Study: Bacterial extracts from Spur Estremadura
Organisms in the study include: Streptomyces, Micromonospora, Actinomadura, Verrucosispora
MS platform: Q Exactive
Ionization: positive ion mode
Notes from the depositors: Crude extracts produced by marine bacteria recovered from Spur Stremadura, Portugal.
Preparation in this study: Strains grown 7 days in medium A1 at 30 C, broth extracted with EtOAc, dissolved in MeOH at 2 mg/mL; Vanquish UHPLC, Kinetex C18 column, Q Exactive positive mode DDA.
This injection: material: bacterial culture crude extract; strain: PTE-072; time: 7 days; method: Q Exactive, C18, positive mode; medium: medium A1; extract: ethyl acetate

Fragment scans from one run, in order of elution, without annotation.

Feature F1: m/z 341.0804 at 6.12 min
[318.065, 100]
[300.054, 60]
[84.960, 52]
[215.111, 21]
[107.049, 17]
[214.108, 15]
[341.081, 10]
[266.106, 9]
[264.090, 9]
[158.081, 8]
[305.209, 5]
[300.022, 5]
[248.095, 5]
[305.182, 5]
[336.074, 5]
[246.081, 4]
[109.101, 4]

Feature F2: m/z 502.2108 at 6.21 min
[467.173, 100]
[431.196, 98]
[413.185, 21]
[360.148, 9]
[188.107, 5]
[359.138, 4]
[363.134, 4]
[315.149, 4]

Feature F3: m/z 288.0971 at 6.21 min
[288.097, 100]
[247.130, 31]
[179.107, 13]
[243.084, 9]
[161.096, 5]
[113.060, 4]
[102.054, 3]
[131.964, 2]
[82.983, 2]

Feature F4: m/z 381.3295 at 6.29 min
[381.329, 100]
[145.043, 15]
[129.048, 10]
[363.318, 6]
[365.298, 3]
[131.027, 3]
[347.287, 2]
[105.104, 1]
[113.017, 1]
[229.789, 1]
[77.937, 1]
[125.913, 1]
[81.082, 1]

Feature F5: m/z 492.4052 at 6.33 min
[449.227, 100]
[431.216, 25]
[238.084, 15]
[449.168, 8]
[232.134, 7]
[369.259, 7]
[239.088, 7]
[176.993, 5]
[256.132, 4]

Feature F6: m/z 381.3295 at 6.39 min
[381.329, 100]
[145.043, 15]
[129.048, 13]
[363.319, 8]
[299.122, 7]
[365.297, 3]
[347.287, 3]
[131.027, 2]
[305.176, 2]
[305.204, 1]
[147.022, 1]
[305.146, 1]
[235.970, 1]

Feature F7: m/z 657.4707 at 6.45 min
[239.164, 100]
[149.023, 25]
[85.102, 12]

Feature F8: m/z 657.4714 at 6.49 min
[239.164, 100]
[149.023, 29]
[85.102, 15]

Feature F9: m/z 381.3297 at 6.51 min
[381.329, 100]
[145.043, 15]
[129.048, 13]
[363.319, 8]
[365.298, 4]
[131.027, 2]
[347.288, 2]
[147.022, 1]
[113.017, 1]
[323.159, 1]
[345.272, 1]
[129.011, 1]

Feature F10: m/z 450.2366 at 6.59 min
[415.202, 100]
[347.139, 14]
[238.084, 13]
[188.107, 10]
[149.024, 6]
[214.087, 6]

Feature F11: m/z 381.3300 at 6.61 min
[381.329, 100]
[145.043, 13]
[129.048, 12]
[363.319, 6]
[365.299, 4]
[131.027, 3]
[347.288, 3]
[113.017, 1]
[147.022, 1]
[243.895, 1]

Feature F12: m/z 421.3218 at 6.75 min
[149.023, 100]
[150.027, 84]
[85.102, 49]
[151.028, 42]
[86.105, 24]
[90.977, 5]
